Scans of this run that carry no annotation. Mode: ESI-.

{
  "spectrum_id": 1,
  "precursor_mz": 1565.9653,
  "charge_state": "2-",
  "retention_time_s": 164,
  "Mz": [153.4269,172.2415,206.1639,216.2881,216.3136,289.7592,301.7053,511.1152],
  "i": [11,11,11,100,14,10,19,12]
}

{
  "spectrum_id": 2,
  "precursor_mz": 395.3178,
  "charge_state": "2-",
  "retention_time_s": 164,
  "Mz": [60.7047,88.4118,216.2892,286.9933,306.9989,314.9874,321.3537,333.3175,334.9904,351.3295,354.9804,374.9966,377.3082,395.3161],
  "i": [4,3,29,7,5,5,3,4,4,6,3,7,21,100]
}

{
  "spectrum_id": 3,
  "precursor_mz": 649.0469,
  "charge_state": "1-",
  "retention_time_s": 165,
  "Mz": [53.9253,213.0150,215.1882,215.2145,340.3238,347.0127,367.0170,429.2003,435.0222,471.1639,499.1085,580.0529,629.0449,649.0458],
  "i": [1,3,13,8,2,3,3,2,19,2,2,4,2,100]
}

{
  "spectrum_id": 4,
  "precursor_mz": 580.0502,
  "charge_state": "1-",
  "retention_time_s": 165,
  "Mz": [60.9178,60.9209,215.1164,215.1448,215.1738,215.2102,215.2385,301.7065,330.0346,367.0358,491.0457,559.0323,560.0389,580.0505],
  "i": [1,1,1,1,5,4,1,1,1,8,1,1,1,100]
}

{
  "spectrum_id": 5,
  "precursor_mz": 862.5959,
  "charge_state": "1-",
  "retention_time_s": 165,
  "Mz": [76.8971,213.0148,216.9169,613.8871,727.1382],
  "i": [12,27,100,14,15]
}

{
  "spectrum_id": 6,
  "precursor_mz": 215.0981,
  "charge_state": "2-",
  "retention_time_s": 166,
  "Mz": [60.5645,125.8725,126.8805,128.9953,153.1284,157.8627,159.0428,166.9927,170.8708,171.1030,182.8595,194.9872,195.0064,219.1214],
  "i": [4,100,7,6,6,26,5,13,4,5,13,21,6,8]
}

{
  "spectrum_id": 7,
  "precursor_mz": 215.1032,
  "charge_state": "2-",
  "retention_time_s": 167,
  "Mz": [60.8199,116.9950,125.8725,126.8807,127.8696,128.9948,153.1278,157.8627,166.9927,170.8705,171.1022,182.8601,194.9874,195.0062],
  "i": [6,5,100,8,6,8,6,30,15,4,6,14,28,6]
}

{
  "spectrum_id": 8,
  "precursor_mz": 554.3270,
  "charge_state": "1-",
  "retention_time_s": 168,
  "Mz": [59.0129,78.9582,168.0431,215.9959,217.2138,224.0694,231.2126,242.0804,285.2592,303.6720,323.0847,329.2494,386.6912,498.7925],
  "i": [10,16,10,76,7,14,10,17,37,9,7,100,7,7]
}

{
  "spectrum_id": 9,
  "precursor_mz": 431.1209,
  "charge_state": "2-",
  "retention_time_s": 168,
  "Mz": [60.5661,66.7096,129.8665,130.8745,160.8418,171.0562,173.0582,187.0968,199.0377,219.1222,231.0100,231.0750,390.9921,411.0038],
  "i": [6,4,8,13,4,5,46,5,59,19,6,100,13,16]
}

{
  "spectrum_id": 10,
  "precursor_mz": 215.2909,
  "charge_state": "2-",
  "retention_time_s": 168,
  "Mz": [60.5639,125.8725,126.8805,127.8698,128.9953,153.1283,157.8625,166.9924,170.8703,171.1023,182.8590,194.9876,195.0065,219.1238],
  "i": [3,100,7,4,3,5,28,9,4,3,9,19,4,8]
}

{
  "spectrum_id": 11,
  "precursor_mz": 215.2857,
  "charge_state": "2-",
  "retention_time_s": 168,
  "Mz": [60.9212,125.8725,126.8804,127.8697,128.9955,153.1283,157.8626,159.0431,166.9926,170.8712,182.8600,194.9875,195.0074,197.1181],
  "i": [4,100,8,3,5,3,24,3,10,3,8,16,5,4]
}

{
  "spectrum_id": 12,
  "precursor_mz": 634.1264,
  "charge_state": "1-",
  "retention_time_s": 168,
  "Mz": [60.9202,101.9430,160.8418,215.0289,215.0544,473.2812,599.1497,634.1274],
  "i": [15,6,100,13,82,46,9,89]
}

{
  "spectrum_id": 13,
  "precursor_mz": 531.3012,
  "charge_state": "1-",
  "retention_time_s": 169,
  "Mz": [96.9591,138.0733,215.2556,305.2477,306.2527,531.3008],
  "i": [8,1,9,1,3,100]
}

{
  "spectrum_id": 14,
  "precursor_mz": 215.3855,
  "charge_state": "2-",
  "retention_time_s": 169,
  "Mz": [125.8725,126.8802,127.8693,128.9954,153.1276,157.8625,166.9924,170.8700,171.1019,182.8595,194.9875,195.0062,197.1186,219.1130],
  "i": [100,7,4,4,3,26,10,4,3,10,14,4,3,7]
}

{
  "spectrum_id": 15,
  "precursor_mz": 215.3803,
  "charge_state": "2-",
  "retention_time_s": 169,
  "Mz": [125.8725,126.8804,127.8689,128.9947,153.1277,157.8628,159.0421,166.9925,170.8705,182.8598,194.9871,195.0064,197.1184,219.1101],
  "i": [100,8,3,4,4,28,3,8,5,6,16,4,3,8]
}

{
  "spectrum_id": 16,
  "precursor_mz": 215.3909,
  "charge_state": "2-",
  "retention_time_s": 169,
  "Mz": [116.9952,125.8725,126.8806,127.8699,128.9954,153.1285,157.8626,159.0428,166.9922,170.8708,182.8598,194.9876,195.0072,219.0953],
  "i": [3,100,7,3,3,3,27,3,8,4,7,12,4,5]
}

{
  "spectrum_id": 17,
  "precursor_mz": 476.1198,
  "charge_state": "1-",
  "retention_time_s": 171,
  "Mz": [60.9194,78.9583,125.8725,126.8803,140.0112,141.8673,155.8837,157.8627,159.8787,162.8393,168.8911,196.0379,279.2334,403.0905],
  "i": [4,5,55,26,3,10,6,14,3,2,9,7,64,100]
}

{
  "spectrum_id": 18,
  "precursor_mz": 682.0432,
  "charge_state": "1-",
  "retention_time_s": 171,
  "Mz": [60.9165,60.9196,62.9321,143.0108,169.0104,213.0153,229.0100,425.0244,453.0335,650.0493,682.0439],
  "i": [7,11,5,25,5,40,6,6,100,8,51]
}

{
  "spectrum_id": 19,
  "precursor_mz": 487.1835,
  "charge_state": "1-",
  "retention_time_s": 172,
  "Mz": [73.0397,85.0401,96.9323,156.8766,173.0584,259.1068,289.2202,370.1342,386.7078,446.9917,487.1833],
  "i": [58,5,4,4,9,100,4,7,4,6,77]
}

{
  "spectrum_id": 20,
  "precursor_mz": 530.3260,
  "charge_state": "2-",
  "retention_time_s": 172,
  "Mz": [54.3186,60.6602,78.9578,82.7169,216.8753,216.9011,224.0704,305.2492],
  "i": [4,8,5,4,9,21,7,100]
}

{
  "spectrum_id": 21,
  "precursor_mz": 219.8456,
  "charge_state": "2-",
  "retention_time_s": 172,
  "Mz": [60.5666,129.8663,160.8415,161.8566,184.8759,201.8347,201.8793,202.8873,219.8455],
  "i": [1,3,4,1,1,3,1,1,100]
}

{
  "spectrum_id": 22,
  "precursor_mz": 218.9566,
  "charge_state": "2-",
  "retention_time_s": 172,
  "Mz": [60.5666,129.8663,132.9900,160.8415,170.9877,171.0051,174.9898,175.0374,178.9930,190.9905,198.9819,198.9996,199.0186,201.8346],
  "i": [16,20,19,57,35,19,100,32,61,38,46,80,18,26]
}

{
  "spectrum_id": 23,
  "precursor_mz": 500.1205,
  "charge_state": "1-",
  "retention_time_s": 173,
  "Mz": [125.8724,126.8802,141.8676,155.8835,157.8627,159.8780,160.8414,168.8914,197.8941,274.2793,303.2346,427.0907,480.0046,500.1269],
  "i": [62,28,11,7,14,3,9,8,2,3,2,100,2,4]
}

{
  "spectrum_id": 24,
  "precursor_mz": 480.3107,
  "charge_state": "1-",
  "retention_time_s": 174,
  "Mz": [78.9579,127.8693,129.8668,130.8746,145.8596,146.8568,161.8569,219.0166,224.0669,255.2332,340.1012,360.3290,407.0857,440.9937],
  "i": [1,2,8,3,1,1,2,4,1,100,1,1,14,2]
}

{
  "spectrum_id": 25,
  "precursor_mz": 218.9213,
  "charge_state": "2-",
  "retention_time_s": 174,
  "Mz": [128.8710,129.8668,132.9902,160.8413,170.9874,174.9895,175.0374,178.9928,179.0089,190.9919,198.9816,198.9996,201.8357,201.8799],
  "i": [17,22,22,49,35,100,26,67,13,24,35,62,30,12]
}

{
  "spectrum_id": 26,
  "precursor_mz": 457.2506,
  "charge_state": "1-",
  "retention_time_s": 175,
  "Mz": [60.9028,152.9957,160.8422,189.1288,205.1606,215.0992,215.1193,247.1273,251.0828,350.9862,376.9843,396.9951,441.2239,457.2524],
  "i": [3,1,1,7,2,1,17,1,1,1,1,2,1,100]
}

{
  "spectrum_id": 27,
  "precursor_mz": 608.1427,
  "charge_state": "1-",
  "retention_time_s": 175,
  "Mz": [57.0581,60.9198,71.0129,125.8725,126.8798,152.9958,155.8832,157.8627,196.8865,209.8946,210.9382,278.2903,311.7795,430.0418],
  "i": [2,5,3,100,4,2,11,25,18,13,23,2,2,3]
}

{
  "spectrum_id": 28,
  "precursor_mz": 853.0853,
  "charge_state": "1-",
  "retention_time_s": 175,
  "Mz": [61.9870,62.0195,301.7100,672.7556,763.2025,853.0871],
  "i": [19,18,20,25,18,100]
}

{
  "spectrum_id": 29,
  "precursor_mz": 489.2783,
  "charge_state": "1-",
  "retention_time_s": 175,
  "Mz": [66.0807,79.9567,96.9593,162.8382,283.1107,301.7049,390.1578,424.9695,469.0138,489.2731],
  "i": [5,7,6,6,89,11,7,6,5,100]
}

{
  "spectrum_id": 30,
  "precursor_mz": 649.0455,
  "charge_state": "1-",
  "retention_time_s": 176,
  "Mz": [53.0095,123.9913,213.0146,215.1894,215.2161,347.0100,387.0268,435.0221,629.0325,649.0454],
  "i": [2,2,2,15,8,3,2,22,2,100]
}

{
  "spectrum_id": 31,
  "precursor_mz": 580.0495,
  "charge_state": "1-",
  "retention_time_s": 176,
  "Mz": [51.0357,60.9186,125.8720,266.7437,367.0349,424.7699,491.0435,559.0417,560.0422,580.0502],
  "i": [1,2,1,1,10,1,2,1,2,100]
}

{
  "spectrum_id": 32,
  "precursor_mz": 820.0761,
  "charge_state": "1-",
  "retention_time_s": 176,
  "Mz": [60.9140,60.9175,95.1256,248.0822,294.1058,301.7041,626.5447,702.6310,820.0790],
  "i": [17,33,14,15,17,50,18,19,100]
}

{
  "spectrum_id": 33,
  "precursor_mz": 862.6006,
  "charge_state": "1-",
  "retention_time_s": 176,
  "Mz": [60.9158,60.9198,78.0194,185.9898,208.2034,213.0142,702.8307,764.1352],
  "i": [90,64,42,43,49,100,71,53]
}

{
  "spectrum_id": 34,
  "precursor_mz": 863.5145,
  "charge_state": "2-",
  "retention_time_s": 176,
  "Mz": [435.0188,580.0530,650.0522,702.7847,702.9006,1021.1414],
  "i": [100,77,59,39,65,42]
}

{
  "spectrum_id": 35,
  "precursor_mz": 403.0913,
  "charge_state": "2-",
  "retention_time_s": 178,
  "Mz": [60.5643,125.8725,126.8803,133.0763,157.8625,189.1032,196.8879,219.1105,314.9884,342.9821,362.9874,382.9944,403.0909,416.9144],
  "i": [2,30,72,2,3,3,2,6,2,3,3,3,100,2]
}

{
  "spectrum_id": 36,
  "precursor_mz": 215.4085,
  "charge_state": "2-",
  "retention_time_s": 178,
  "Mz": [125.8724,126.8803,128.9955,153.1281,157.8625,159.0425,166.9928,170.8711,171.1024,182.8598,194.9877,195.0063,219.1087,219.1350],
  "i": [100,7,7,4,29,5,9,4,4,7,17,3,5,4]
}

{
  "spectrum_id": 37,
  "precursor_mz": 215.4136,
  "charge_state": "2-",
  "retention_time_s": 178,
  "Mz": [60.7002,125.8725,126.8804,128.9952,153.1283,157.8627,159.0426,166.9924,170.8710,171.1022,182.8593,194.9877,195.0065,197.1176],
  "i": [4,100,6,5,6,30,4,10,6,4,7,21,3,4]
}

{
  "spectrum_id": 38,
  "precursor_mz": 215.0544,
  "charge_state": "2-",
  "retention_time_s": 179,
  "Mz": [60.5640,125.8725,126.8803,128.9947,153.1275,157.8627,159.0414,166.9922,171.1023,182.8590,186.9996,194.9878,195.0059,219.1388],
  "i": [6,100,7,10,11,32,6,23,8,23,5,43,9,13]
}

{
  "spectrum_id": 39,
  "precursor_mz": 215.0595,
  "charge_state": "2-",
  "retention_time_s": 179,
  "Mz": [60.6942,116.9943,125.8725,126.8810,128.9953,153.1280,157.8622,159.0421,166.9924,171.1026,182.8594,194.9875,195.0067,197.1187],
  "i": [9,6,100,5,12,11,28,7,27,5,18,43,9,10]
}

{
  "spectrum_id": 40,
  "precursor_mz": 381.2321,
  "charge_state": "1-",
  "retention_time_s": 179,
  "Mz": [64.8821,79.0565,79.9561,96.9591,154.0525,208.0748,240.0644,290.9842,312.9887,320.9938,337.3070,340.9863,360.9943,381.2326],
  "i": [2,1,3,31,4,4,3,2,1,2,2,5,5,100]
}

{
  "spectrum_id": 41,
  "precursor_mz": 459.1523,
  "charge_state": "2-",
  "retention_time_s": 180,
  "Mz": [55.9880,60.5647,62.0558,89.6350,160.8412,162.8395,191.1084,219.1173,245.0909,398.9981,459.1514],
  "i": [2,4,2,2,9,4,3,10,100,3,28]
}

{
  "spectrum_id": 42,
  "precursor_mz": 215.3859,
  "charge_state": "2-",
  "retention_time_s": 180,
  "Mz": [122.8935,125.8725,126.8802,127.8695,153.1285,157.8625,166.9920,170.8707,171.1024,182.8593,194.9874,195.0069,197.1184,219.1211],
  "i": [3,100,8,3,4,27,8,4,3,6,17,4,4,8]
}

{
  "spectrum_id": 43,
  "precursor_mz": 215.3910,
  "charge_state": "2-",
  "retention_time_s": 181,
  "Mz": [60.9173,125.8725,126.8806,128.9949,153.1278,157.8625,159.0425,166.9927,170.8707,171.1022,182.8599,194.9876,195.0055,197.1169],
  "i": [4,100,7,3,5,26,4,11,4,3,9,13,5,3]
}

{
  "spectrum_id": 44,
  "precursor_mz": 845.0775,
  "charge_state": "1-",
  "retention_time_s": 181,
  "Mz": [60.9129,60.9160,197.9334,240.8047,401.9297,408.0404,522.1936,563.7523,702.2668,776.6167,845.0701],
  "i": [48,100,49,47,52,48,53,47,81,45,88]
}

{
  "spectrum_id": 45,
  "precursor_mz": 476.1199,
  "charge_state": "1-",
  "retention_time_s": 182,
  "Mz": [125.8725,126.8803,141.8675,155.8832,157.8624,159.8784,168.8913,197.8941,206.1625,215.2403,279.2343,403.0908,459.2596,476.1204],
  "i": [52,25,10,6,12,3,8,1,1,8,4,100,1,3]
}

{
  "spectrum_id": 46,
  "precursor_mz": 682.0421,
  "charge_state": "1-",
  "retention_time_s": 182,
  "Mz": [60.9154,78.9581,97.1303,143.0106,213.0143,239.0119,284.1441,453.0338,481.2868,650.0551,682.0451],
  "i": [11,6,4,20,35,9,4,100,5,12,48]
}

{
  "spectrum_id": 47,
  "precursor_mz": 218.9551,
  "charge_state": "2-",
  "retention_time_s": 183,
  "Mz": [60.8063,60.8093,129.8666,132.9904,154.9918,160.8419,170.9869,174.9895,175.0377,178.9930,190.9906,198.9818,199.0004,215.4659],
  "i": [12,13,14,10,13,32,24,71,20,29,25,31,41,100]
}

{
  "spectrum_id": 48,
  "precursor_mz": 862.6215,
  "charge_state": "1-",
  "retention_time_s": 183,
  "Mz": [60.9159,120.8348,213.0141,221.8780,268.9146,275.7845,503.0363,702.7753,755.4347],
  "i": [100,36,49,30,31,29,32,39,39]
}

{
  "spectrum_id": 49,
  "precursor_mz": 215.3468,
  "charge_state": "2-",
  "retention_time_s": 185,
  "Mz": [60.6600,125.8725,126.8804,128.9953,153.1284,157.8628,159.0425,166.9921,170.8706,171.1018,182.8596,194.9877,195.0060,216.8939],
  "i": [5,100,7,6,6,26,6,10,5,5,10,18,5,16]
}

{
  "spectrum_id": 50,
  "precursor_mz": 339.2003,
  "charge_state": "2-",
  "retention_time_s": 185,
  "Mz": [60.8660,183.0118,184.0200,215.2027,215.2278,279.2686,290.9861,298.9936,318.9835,339.2006],
  "i": [1,6,3,1,7,1,1,1,2,100]
}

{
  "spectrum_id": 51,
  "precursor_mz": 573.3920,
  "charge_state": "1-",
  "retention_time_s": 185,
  "Mz": [78.9578,128.9803,164.8538,191.8529,202.9134,215.1985,215.2252,288.2933,288.3286,354.2492,400.9849,513.3708],
  "i": [4,4,4,4,4,25,31,100,7,5,5,6]
}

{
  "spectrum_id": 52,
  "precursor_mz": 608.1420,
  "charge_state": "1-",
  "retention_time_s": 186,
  "Mz": [60.9194,71.0128,125.8724,126.8802,146.9085,155.8832,157.8624,172.8407,196.8864,209.8944,210.9384,320.6998,430.0435,502.7354],
  "i": [4,3,100,7,2,9,27,2,20,13,21,2,3,2]
}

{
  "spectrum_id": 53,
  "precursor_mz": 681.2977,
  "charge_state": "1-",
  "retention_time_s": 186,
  "Mz": [60.9176,60.9206,78.9581,129.9952,143.0109,213.0144,217.0954,285.1261,447.1342,452.0376,453.0343,540.2891,653.3036,681.2974],
  "i": [9,12,100,8,19,34,7,12,10,34,75,7,34,44]
}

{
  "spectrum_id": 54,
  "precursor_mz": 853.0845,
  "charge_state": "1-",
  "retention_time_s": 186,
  "Mz": [164.0565,213.0140,262.0593,381.7813,853.0837],
  "i": [23,23,26,23,100]
}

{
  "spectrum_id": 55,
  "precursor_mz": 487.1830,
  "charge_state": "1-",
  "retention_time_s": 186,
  "Mz": [73.0397,148.9096,173.0580,180.9361,198.7984,259.1067,370.1324,467.0135,487.1829],
  "i": [68,4,8,6,5,100,10,6,59]
}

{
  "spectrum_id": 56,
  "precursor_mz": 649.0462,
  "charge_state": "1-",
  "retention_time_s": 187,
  "Mz": [60.9182,127.8696,154.8323,213.0140,301.7095,308.3654,347.0134,367.0186,387.0241,435.0222,521.0235,580.0482,629.0346,649.0460],
  "i": [4,2,2,2,2,2,2,3,2,17,2,2,3,100]
}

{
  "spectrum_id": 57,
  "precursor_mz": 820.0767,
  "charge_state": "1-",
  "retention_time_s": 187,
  "Mz": [60.9185,361.8969,430.7218,677.9229,820.0783],
  "i": [47,15,16,17,100]
}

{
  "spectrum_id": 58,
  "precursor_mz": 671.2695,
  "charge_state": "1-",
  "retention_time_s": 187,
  "Mz": [161.8219,185.1125,262.0456,671.2671],
  "i": [31,40,36,100]
}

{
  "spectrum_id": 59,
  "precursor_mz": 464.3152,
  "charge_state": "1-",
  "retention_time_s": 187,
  "Mz": [78.9580,152.9954,168.0425,215.7538,224.0701,267.2333,298.7684,375.2314,464.3163],
  "i": [100,5,39,23,3,12,3,26,97]
}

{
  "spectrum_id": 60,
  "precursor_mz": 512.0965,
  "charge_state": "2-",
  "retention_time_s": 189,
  "Mz": [54.4485,60.8187,60.8218,71.6905,124.5229,125.8726,127.8703,157.8627,178.7211,215.4060,215.4312,287.2859,339.2922,403.0899],
  "i": [8,15,17,9,8,29,9,10,9,100,11,20,9,74]
}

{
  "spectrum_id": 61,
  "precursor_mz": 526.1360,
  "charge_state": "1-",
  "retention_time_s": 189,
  "Mz": [125.8725,126.8803,141.8674,155.8837,157.8627,159.8784,168.8912,197.8941,215.1916,215.2180,285.2596,301.7062,329.2504,453.1068],
  "i": [64,37,12,7,17,4,7,3,15,9,3,2,6,100]
}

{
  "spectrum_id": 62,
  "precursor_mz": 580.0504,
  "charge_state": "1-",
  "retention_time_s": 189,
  "Mz": [70.9634,78.9584,219.0984,367.0342,491.0434,559.0354,560.0444,580.0504],
  "i": [1,1,4,8,1,2,3,100]
}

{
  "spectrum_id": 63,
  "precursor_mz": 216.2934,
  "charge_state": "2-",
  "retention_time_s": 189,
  "Mz": [60.5674,125.8724,126.8802,133.0451,145.0262,157.8626,164.4089,166.9918,170.8709,172.9926,176.9955,184.8583,197.0025,219.0845],
  "i": [3,100,6,3,12,25,3,3,4,30,4,5,7,13]
}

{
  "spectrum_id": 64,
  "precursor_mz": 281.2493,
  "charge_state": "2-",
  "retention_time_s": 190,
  "Mz": [60.6264,96.9590,128.9958,132.9897,170.0283,198.3829,198.5451,217.5039,217.5288,232.9836,240.9887,252.9884,260.9986,281.2489],
  "i": [1,1,1,1,1,1,1,1,5,2,8,1,6,100]
}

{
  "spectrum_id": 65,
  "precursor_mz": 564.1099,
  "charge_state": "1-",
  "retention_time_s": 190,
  "Mz": [60.9226,125.8726,126.8798,127.8694,128.8775,143.8641,155.8852,159.8598,215.0347,215.0594,307.7529,435.4071,453.1055,455.1052],
  "i": [17,31,12,41,20,10,8,7,18,100,7,8,46,76]
}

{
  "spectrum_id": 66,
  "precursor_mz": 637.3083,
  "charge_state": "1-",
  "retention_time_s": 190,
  "Mz": [60.9204,78.9580,85.0297,118.9510,151.9228,162.8389,215.0426,637.3059],
  "i": [16,76,6,5,5,11,100,64]
}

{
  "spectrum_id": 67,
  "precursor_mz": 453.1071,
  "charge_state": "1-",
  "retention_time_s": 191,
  "Mz": [125.8725,126.8803,139.8879,157.8632,183.8783,255.2327,256.2365,391.3576,392.9776,395.3159,409.3698,412.9934,435.3500,453.1054],
  "i": [45,100,6,7,5,6,3,2,3,5,3,2,4,91]
}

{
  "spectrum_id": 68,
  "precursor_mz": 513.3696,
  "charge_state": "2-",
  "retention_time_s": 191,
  "Mz": [60.8054,60.9227,78.9578,96.9592,160.8412,215.4279,215.4570,215.4939,224.0696,288.2930,403.0894,405.0835,452.9835,507.3098],
  "i": [2,3,4,4,2,3,11,5,4,100,2,3,2,2]
}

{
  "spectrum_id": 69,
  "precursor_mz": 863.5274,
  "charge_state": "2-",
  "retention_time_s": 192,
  "Mz": [213.0125,435.0215,563.9551,650.0510,701.9845],
  "i": [50,100,45,55,57]
}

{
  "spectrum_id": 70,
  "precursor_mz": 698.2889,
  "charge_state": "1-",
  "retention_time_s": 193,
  "Mz": [61.9874,158.9249,219.0192,291.3048,429.7286,494.3557,531.1602,658.4677],
  "i": [100,13,54,14,14,13,15,13]
}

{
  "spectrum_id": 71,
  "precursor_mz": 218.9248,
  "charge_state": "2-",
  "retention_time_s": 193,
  "Mz": [129.8659,132.9900,135.0244,154.9918,160.8419,170.9865,171.0033,174.9896,175.0369,178.9930,190.9915,198.9834,199.0003,199.0185],
  "i": [22,25,21,21,55,40,17,100,28,75,42,62,76,23]
}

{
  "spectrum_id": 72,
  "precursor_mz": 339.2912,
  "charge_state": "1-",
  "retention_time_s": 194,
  "Mz": [60.9269,183.0119,216.8560,216.8895,278.9867,290.9873,298.9946,301.7292,318.9825,339.2910],
  "i": [1,3,1,2,1,1,1,1,1,100]
}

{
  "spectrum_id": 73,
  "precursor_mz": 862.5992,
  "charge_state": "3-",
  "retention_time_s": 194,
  "Mz": [435.0226,701.4742],
  "i": [91,100]
}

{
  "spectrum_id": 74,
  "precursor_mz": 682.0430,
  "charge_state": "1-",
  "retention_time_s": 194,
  "Mz": [60.9221,78.9581,213.0139,215.0739,285.1273,286.1307,301.7030,419.2612,430.1601,447.1317,453.0328,653.3073,654.3126,682.0491],
  "i": [15,100,11,74,5,8,10,5,5,8,19,9,6,10]
}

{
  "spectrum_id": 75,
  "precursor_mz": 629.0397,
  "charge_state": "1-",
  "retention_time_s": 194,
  "Mz": [81.8780,151.9345,219.0686,219.0935,609.0313,629.0398],
  "i": [2,2,4,3,3,100]
}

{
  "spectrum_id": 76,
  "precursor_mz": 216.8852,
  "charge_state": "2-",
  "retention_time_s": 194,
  "Mz": [60.5661,127.8694,145.0266,156.9915,159.8594,166.9924,172.9925,176.9964,184.8585,188.9980,189.0170,196.9850,197.0035,219.0771],
  "i": [13,34,56,8,14,15,100,15,14,11,8,11,30,26]
}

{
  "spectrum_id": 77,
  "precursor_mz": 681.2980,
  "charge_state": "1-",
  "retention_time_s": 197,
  "Mz": [78.9581,213.0173,285.1271,447.1360,453.0322,653.3021,681.2981],
  "i": [100,6,12,7,7,21,39]
}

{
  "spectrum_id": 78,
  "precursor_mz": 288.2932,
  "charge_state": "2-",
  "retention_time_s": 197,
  "Mz": [50.0730,60.9186,63.7211,75.5953,103.2257,160.8413,187.1443,240.9899,267.9931,268.9836,288.2930,301.7104],
  "i": [1,1,1,1,1,1,1,1,1,2,100,1]
}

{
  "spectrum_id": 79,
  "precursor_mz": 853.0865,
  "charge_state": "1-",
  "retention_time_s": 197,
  "Mz": [157.9626,610.9115,753.5001,853.0826],
  "i": [19,22,24,100]
}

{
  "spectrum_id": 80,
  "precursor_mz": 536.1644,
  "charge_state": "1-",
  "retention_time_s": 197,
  "Mz": [78.9582,103.9192,122.8941,123.9012,141.9118,148.9090,165.9118,180.9358,182.9072,183.8791,189.9487,370.3375,419.1432,463.1333],
  "i": [18,27,33,22,16,70,14,100,31,19,13,14,60,25]
}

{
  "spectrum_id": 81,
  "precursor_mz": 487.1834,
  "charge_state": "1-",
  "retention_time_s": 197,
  "Mz": [73.0397,80.0025,85.0396,173.0582,219.0426,259.1067,259.1350,288.2942,289.2964,290.2986,353.9617,487.1815],
  "i": [70,6,12,13,7,100,8,12,13,10,6,65]
}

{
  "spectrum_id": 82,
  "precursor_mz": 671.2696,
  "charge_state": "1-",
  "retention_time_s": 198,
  "Mz": [53.6319,60.6859,74.6978,216.5606,238.7973,671.2694],
  "i": [13,27,14,100,14,20]
}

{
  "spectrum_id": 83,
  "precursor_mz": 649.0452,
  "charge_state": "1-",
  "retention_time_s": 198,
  "Mz": [200.8463,213.0144,215.7561,367.0176,387.0245,410.3317,435.0230,481.0022,515.7366,618.9879,629.0400,649.0457],
  "i": [2,3,18,2,2,2,18,2,2,1,5,100]
}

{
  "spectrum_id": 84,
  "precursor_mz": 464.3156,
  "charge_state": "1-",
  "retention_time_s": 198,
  "Mz": [78.9580,96.9686,135.0030,136.9993,152.9960,164.8371,168.0426,224.0685,267.2330,282.2536,375.2323,391.0924,393.2401,464.3155],
  "i": [95,2,2,3,3,2,39,2,4,4,21,2,2,100]
}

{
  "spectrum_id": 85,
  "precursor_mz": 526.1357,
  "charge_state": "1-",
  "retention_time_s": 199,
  "Mz": [125.8725,126.8803,139.8889,141.8676,155.8830,157.8625,159.8783,168.8911,183.8781,197.8947,215.1890,215.2153,453.1066,526.1310],
  "i": [75,38,2,14,7,14,3,7,3,2,8,6,100,1]
}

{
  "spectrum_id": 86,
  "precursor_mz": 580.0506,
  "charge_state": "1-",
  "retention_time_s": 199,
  "Mz": [60.9191,60.9222,76.0059,78.9580,127.8695,164.9416,319.0377,367.0352,491.0462,502.9209,540.0303,559.0366,560.0454,580.0504],
  "i": [2,1,1,3,1,1,1,9,2,1,1,2,2,100]
}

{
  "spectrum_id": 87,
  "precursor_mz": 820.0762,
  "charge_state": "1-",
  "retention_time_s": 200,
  "Mz": [61.9865,142.8916,217.8092,217.8350,475.1634,820.0798],
  "i": [14,11,44,24,16,100]
}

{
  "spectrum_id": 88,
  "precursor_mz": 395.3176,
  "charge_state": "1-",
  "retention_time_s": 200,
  "Mz": [72.0206,96.9591,216.2755,286.9944,323.2963,334.9950,339.2902,351.3288,353.3059,354.9933,367.3225,374.9905,377.3065,395.3172],
  "i": [3,6,11,3,2,3,3,4,5,3,2,5,14,100]
}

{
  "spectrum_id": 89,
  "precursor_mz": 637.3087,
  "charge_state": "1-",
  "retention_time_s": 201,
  "Mz": [78.9581,215.8250,215.8516,273.0363,285.1285,351.1699,369.1830,504.0958,637.3071],
  "i": [100,14,26,4,9,4,7,4,69]
}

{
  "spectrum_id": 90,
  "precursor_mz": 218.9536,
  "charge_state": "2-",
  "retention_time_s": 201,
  "Mz": [52.0495,60.5674,132.9898,154.9921,160.8417,170.9869,174.9895,175.0371,178.9928,179.0089,190.9916,198.9815,198.9995,210.3153],
  "i": [12,17,15,15,42,51,100,27,81,18,47,56,80,11]
}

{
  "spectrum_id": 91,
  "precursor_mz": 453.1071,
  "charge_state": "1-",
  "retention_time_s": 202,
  "Mz": [78.9579,125.8724,126.8803,139.8881,140.0110,157.8627,183.8783,196.0373,255.2332,256.2365,391.3613,395.3188,435.3477,453.1056],
  "i": [5,47,100,5,3,9,7,7,51,30,2,6,4,90]
}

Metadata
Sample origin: Danio rerio
MS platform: Thermo Q Exactive HF-X Orbitrap
Run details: material: muscle; time: 4 weeks; genotype: wild type; method: reversed phase C18, positive/negative switching, lipidomics; chromatography: Reversed phase; ACQUITY UPLC BEH C18 (100 x 2.1mm,1.7um)
Dataset: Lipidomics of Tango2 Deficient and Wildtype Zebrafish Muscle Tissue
